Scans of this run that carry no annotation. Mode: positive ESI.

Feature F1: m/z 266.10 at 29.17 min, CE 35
MAJOR (above 25% of base peak): [248.073	188.013	230.155]
MINOR (below 25%): [202.156	218.077	212.174]

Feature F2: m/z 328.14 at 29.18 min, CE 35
MAJOR (above 25% of base peak): [310.162]

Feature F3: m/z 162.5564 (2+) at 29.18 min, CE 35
MAJOR (above 25% of base peak): [144.941	116.904	134.931]
MINOR (below 25%): [106.920	126.955	89.002	114.926]

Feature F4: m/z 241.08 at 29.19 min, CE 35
MAJOR (above 25% of base peak): [194.915	224.051]
MINOR (below 25%): [223.060	209.140]

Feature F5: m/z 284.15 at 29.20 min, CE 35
MAJOR (above 25% of base peak): [266.281]

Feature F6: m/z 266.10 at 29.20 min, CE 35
MAJOR (above 25% of base peak): [248.176	188.042	230.075]
MINOR (below 25%): [218.118	202.145	212.154]

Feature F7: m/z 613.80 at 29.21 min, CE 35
MAJOR (above 25% of base peak): [595.445	596.302	415.721]
MINOR (below 25%): [571.474	398.184	432.947	551.169	576.903	585.429	604.930	488.151	578.325	577.615	514.049	176.007	393.164	452.299	532.417	494.257	572.854	476.282	559.455]

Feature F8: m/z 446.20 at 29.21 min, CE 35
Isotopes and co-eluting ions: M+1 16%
MAJOR (above 25% of base peak): [428.303]
MINOR (below 25%): [266.225]

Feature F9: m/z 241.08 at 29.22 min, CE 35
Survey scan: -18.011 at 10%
MAJOR (above 25% of base peak): [194.952	224.124]
MINOR (below 25%): [223.070	208.986]

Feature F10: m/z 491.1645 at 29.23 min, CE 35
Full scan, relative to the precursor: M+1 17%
MAJOR (above 25% of base peak): [473.121	455.246]
MINOR (below 25%): [371.094	329.147	347.255]

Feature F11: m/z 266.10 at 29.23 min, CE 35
MAJOR (above 25% of base peak): [248.099	188.021	230.161]
MINOR (below 25%): [218.146	202.112	212.004	174.194]

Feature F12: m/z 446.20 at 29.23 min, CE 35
MAJOR (above 25% of base peak): [428.231]
MINOR (below 25%): [266.051]

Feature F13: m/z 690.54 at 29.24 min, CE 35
MAJOR (above 25% of base peak): [672.757	366.344	653.564	510.135	662.972	355.383	642.005]
MINOR (below 25%): [529.022	524.636	528.347	487.994	627.605	504.272	541.211	418.413	420.195]

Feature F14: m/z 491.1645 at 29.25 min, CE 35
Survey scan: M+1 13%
MAJOR (above 25% of base peak): [473.205	455.242]
MINOR (below 25%): [329.198	472.564	371.269]

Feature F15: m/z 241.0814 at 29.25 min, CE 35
MAJOR (above 25% of base peak): [194.979	224.102	223.169]
MINOR (below 25%): [209.140]

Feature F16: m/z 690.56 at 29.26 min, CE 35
MAJOR (above 25% of base peak): [672.433	673.506	609.366	367.250	654.123	588.932	528.856	662.998	630.940	646.400	599.898	537.487	411.169]
MINOR (below 25%): [401.312	442.020	565.673	636.460	493.393	530.348	183.839	320.250	295.172	205.827	399.891	576.463	627.293	347.132]

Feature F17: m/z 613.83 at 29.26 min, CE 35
MAJOR (above 25% of base peak): [595.648	560.261	596.584	456.239	506.966	604.530	500.990	403.323	414.665	436.476	531.505]
MINOR (below 25%): [578.491	451.683	416.294	452.920	577.043	481.072	357.063	563.151]

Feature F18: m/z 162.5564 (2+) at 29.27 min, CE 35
MAJOR (above 25% of base peak): [144.947	116.957]
MINOR (below 25%): [134.986	114.958	106.895	96.823]

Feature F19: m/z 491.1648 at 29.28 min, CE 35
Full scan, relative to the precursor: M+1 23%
MAJOR (above 25% of base peak): [473.135	455.215]
MINOR (below 25%): [329.176	371.149	437.046]

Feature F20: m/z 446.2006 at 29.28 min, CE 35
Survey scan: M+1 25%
MAJOR (above 25% of base peak): [428.235]
MINOR (below 25%): [284.161]

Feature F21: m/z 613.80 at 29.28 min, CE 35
MAJOR (above 25% of base peak): [596.225	595.192	559.382	554.305	433.183	450.838	523.782]
MINOR (below 25%): [452.255	578.296	583.837	577.278	358.157	567.702	494.484	553.235	530.575	512.467	216.934	532.347	604.905	416.171	385.339	540.373	312.272	272.140	484.173	359.360	529.354]

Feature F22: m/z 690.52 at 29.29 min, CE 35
MAJOR (above 25% of base peak): [672.415	528.139]
MINOR (below 25%): [656.240	585.151	601.749	510.302	676.358	677.622	673.350	529.047	650.455	627.200	646.435	494.257	663.562	645.152	558.386	637.491	418.228	625.140	521.217	366.008	594.308	571.231	655.517	424.216	518.608	427.115]

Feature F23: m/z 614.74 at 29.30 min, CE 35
MAJOR (above 25% of base peak): [596.257	597.222]
MINOR (below 25%): [434.206	443.724	452.306	578.156	523.947	453.181	435.203	579.383	560.413	482.432	586.259	598.626	405.243	531.348	574.865	305.209	580.661	291.330	540.679	495.361	500.305	469.148	514.421	559.728	570.659	274.251]

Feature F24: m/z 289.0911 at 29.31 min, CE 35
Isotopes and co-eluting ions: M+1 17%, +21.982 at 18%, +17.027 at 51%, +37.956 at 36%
MAJOR (above 25% of base peak): [271.104	280.051	253.024	127.022]
MINOR (below 25%): [199.981	211.084	243.073	168.981	144.888	235.022	208.002	198.934	245.263	241.118	151.008	230.844	229.042	223.000	239.866	224.998]

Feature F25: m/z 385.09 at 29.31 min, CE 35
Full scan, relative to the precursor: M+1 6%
MAJOR (above 25% of base peak): [367.070	325.095	349.126	295.010]
MINOR (below 25%): [277.063	259.073	264.912	251.979	319.180]

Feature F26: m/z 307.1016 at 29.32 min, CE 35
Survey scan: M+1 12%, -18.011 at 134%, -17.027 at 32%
MAJOR (above 25% of base peak): [288.878	270.999]
MINOR (below 25%): [261.047	144.921	278.892	242.938	253.121	241.025	271.939	265.129	210.978	163.006	258.888	290.359]

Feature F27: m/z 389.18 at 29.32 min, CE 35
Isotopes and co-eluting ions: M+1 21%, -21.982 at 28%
MAJOR (above 25% of base peak): [299.213	371.234	329.284	227.118]
MINOR (below 25%): [269.078	341.269	330.338	379.827	372.239	300.356	345.137]

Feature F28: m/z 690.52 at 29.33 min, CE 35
MAJOR (above 25% of base peak): [654.421	528.442	203.087	468.960	673.396	672.237	397.252	434.371	510.174	646.362	678.045	333.190]
MINOR (below 25%): [609.144	331.347	681.860	511.438]

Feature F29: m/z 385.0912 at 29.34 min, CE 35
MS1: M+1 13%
MAJOR (above 25% of base peak): [366.970	325.093	294.971	349.126	276.898]
MINOR (below 25%): [258.923	252.269	350.067	375.918	264.991	336.916]

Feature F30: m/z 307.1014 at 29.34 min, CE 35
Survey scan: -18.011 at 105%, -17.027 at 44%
MAJOR (above 25% of base peak): [288.978	271.141]
MINOR (below 25%): [261.044	145.002	242.932	290.007	126.926	253.238	211.030	258.893	279.027	241.058	263.105	298.036	225.222	246.996	181.088	216.845]

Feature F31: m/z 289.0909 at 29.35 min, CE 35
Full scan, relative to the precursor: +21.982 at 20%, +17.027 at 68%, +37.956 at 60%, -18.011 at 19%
MAJOR (above 25% of base peak): [271.040	279.988]
MINOR (below 25%): [252.870	169.063	126.985	208.052	261.101	280.884	200.219	144.979	193.047	191.245	283.269	224.810	223.121	164.944	161.081	257.838	272.291	162.966]

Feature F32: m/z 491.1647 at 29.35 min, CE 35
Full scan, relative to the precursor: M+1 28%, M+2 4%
MAJOR (above 25% of base peak): [474.216	456.293	473.279	455.196]
MINOR (below 25%): [330.139	329.068	408.344	372.283	371.165]

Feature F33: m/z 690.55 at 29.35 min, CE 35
MAJOR (above 25% of base peak): [672.156	679.133	510.426	673.079	528.385]
MINOR (below 25%): [653.858	636.338	558.497	646.074	519.339	420.863	676.458	462.155	513.311	499.474	603.574	681.162	627.525	612.602	508.337	456.289	509.183	599.798	571.446	475.579	654.669	578.404	530.426]

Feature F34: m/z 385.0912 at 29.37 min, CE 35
MAJOR (above 25% of base peak): [367.165	294.938	349.050	325.019	277.055]
MINOR (below 25%): [252.078	258.996	265.048	375.962]

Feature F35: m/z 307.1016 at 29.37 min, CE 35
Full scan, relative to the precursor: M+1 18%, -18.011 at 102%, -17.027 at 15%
MAJOR (above 25% of base peak): [289.055	271.033]
MINOR (below 25%): [260.918	144.824	241.064	222.880	289.896	297.704	210.981	288.339	253.000	263.213	181.011	162.913	243.096	295.283	284.830	246.901	245.066	229.012	169.007	262.211]

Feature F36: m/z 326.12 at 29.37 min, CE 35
MAJOR (above 25% of base peak): [269.135	289.860	308.121	210.918]
MINOR (below 25%): [268.131	270.109	271.984	298.201	213.035	280.237	260.154	316.783	162.984	236.066	215.086	297.313	253.992	163.960]

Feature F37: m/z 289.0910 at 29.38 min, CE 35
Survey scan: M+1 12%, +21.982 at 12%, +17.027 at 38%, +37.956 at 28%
MAJOR (above 25% of base peak): [271.161	127.064	280.193]
MINOR (below 25%): [144.850	253.050	243.127	168.887	261.272	199.050	181.026	162.933	207.045	192.972	246.917	209.121	139.027	122.960	179.075	266.334	182.157	240.052	84.955	208.082]

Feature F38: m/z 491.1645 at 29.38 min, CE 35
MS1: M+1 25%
MAJOR (above 25% of base peak): [474.196	456.258	473.187]
MINOR (below 25%): [455.394	330.120	372.172	329.099	438.230	408.323	371.108]

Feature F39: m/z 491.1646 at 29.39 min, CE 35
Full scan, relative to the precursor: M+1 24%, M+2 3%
MAJOR (above 25% of base peak): [474.197	456.307	473.189	455.201]
MINOR (below 25%): [330.199	329.155	371.137	372.266	408.233	438.343]

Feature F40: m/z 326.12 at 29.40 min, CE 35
MAJOR (above 25% of base peak): [308.234	289.942	269.307	272.117	211.039	270.189	298.146]
MINOR (below 25%): [213.025	222.132	182.927	289.161	307.209	260.080	215.219	233.243	309.373	258.991	211.980	288.062	223.212	236.127	280.349	214.160	262.023	250.996	230.036	146.101]

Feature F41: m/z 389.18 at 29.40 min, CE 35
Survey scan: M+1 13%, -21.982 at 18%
MAJOR (above 25% of base peak): [371.234	299.230	329.232	298.289]
MINOR (below 25%): [227.116	341.384	269.121	372.313	323.126	377.089	330.274	379.928	136.936	177.045]

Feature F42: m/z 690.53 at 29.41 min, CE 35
MAJOR (above 25% of base peak): [672.257	654.371	510.529	600.258]
MINOR (below 25%): [519.211	662.985	528.114	446.167	364.327	673.238	630.544	627.603	661.244	455.021	626.494	474.311	609.571	673.848	560.503	606.199	565.841	546.559	362.967	587.391	462.376]

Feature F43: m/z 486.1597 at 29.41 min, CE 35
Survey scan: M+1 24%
MAJOR (above 25% of base peak): [306.109	324.179]
MINOR (below 25%): [467.797	321.241	372.367	468.483	476.823	469.333	270.227	257.993	396.310	440.034]

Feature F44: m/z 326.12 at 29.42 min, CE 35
MAJOR (above 25% of base peak): [269.211	289.965	308.152	211.081	268.229]
MINOR (below 25%): [298.223	270.219	213.088	280.145	272.038	235.900	289.190	222.275	253.886	233.165	317.063	215.121	179.105	162.890	248.147]

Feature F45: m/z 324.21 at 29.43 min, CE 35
MAJOR (above 25% of base peak): [268.151	306.140]

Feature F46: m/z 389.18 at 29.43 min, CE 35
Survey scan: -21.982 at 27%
MAJOR (above 25% of base peak): [371.229	299.117	329.292	379.928]
MINOR (below 25%): [227.072	330.266	305.162	372.385	341.269	300.178	297.973]

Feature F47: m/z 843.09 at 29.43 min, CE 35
MAJOR (above 25% of base peak): [825.400	824.285	788.298	794.859	771.398	559.849	815.143]
MINOR (below 25%): [783.568	661.911	529.157	743.419	723.125	720.421	758.236	438.314	674.808	806.268	662.584	601.394	713.320	591.208	638.845	645.341	807.507	537.957	759.463	501.334	776.468]

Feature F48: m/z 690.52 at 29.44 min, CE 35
MAJOR (above 25% of base peak): [672.201	678.462	654.402	672.983]
MINOR (below 25%): [628.023	564.121	427.894]

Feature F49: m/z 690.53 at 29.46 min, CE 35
MAJOR (above 25% of base peak): [672.310	654.206]
MINOR (below 25%): [663.873	636.146	510.325	536.293	655.330	480.201	564.531	666.822	665.823	668.581	659.451	560.092	627.552	656.135	543.398	590.996	484.351	572.881	610.234	629.382	348.106	644.471	676.960	527.430]

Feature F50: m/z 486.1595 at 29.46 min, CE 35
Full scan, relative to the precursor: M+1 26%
MAJOR (above 25% of base peak): [306.181	324.118]
MINOR (below 25%): [468.292	288.159	477.110]

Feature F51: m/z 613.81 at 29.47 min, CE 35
MAJOR (above 25% of base peak): [595.312	596.417	570.745]
MINOR (below 25%): [434.261	526.920	574.370	481.508	451.331	573.186	498.280	431.879	452.142	525.937	576.875	586.557	585.733	406.184	524.398	386.027	578.449	559.915	327.771	252.032	397.460	421.140	236.291	523.660	237.285]

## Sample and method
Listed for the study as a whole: food metagenome, blank sample
Instrument: LTQ-FT (Thermo Fisher Scientific)
Run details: food: Honey; organism: food metagenome
Study: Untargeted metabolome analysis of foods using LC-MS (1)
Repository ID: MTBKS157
